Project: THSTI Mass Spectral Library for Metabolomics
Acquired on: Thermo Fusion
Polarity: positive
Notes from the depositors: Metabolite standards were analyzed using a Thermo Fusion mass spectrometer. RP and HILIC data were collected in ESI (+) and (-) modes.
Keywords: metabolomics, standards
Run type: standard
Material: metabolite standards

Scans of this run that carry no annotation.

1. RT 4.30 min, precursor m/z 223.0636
strong (>30%): 209.013 99.953 105.871 117.843

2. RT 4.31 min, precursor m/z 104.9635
strong (>30%): 91.058
medium (5-30%): 96.995 95.017 81.001 93.037 95.050 90.948
weak (<5%): 95.047 80.007 79.022 72.887

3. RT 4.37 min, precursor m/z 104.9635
strong (>30%): 91.058
medium (5-30%): 95.016 96.996 81.001 90.948 93.037
weak (<5%): 95.050 79.022 99.012

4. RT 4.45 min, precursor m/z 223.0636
strong (>30%): 209.012 67.061 132.881 172.034 204.172 129.910

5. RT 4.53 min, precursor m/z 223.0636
strong (>30%): 77.072 209.013 155.045 77.099 216.805 76.048

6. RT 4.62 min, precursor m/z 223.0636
strong (>30%): 173.519 173.528
medium (5-30%): 209.013 61.855 188.605 57.512 55.976 125.291 68.211 134.618 61.822 73.778 59.627

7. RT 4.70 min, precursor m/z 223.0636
strong (>30%): 149.830 206.212 186.234 89.110

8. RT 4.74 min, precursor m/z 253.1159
strong (>30%): 253.116
medium (5-30%): 168.065 211.095
weak (<5%): 134.043

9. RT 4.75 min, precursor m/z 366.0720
strong (>30%): 110.976 128.986 98.976
medium (5-30%): 224.048 206.037 146.997 248.047 260.047 84.960 234.031 150.079 189.008 114.972 198.096

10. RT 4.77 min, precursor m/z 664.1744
strong (>30%): 383.063 338.079 260.047 93.859 62.965 626.830 279.263 373.260 150.078 315.017 608.426 80.918 112.131 112.865
medium (5-30%): 444.922 178.972 92.879

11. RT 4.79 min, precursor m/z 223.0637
strong (>30%): 126.986 183.078 80.982 96.987

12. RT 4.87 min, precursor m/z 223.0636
strong (>30%): 209.013 101.018 72.055 203.783
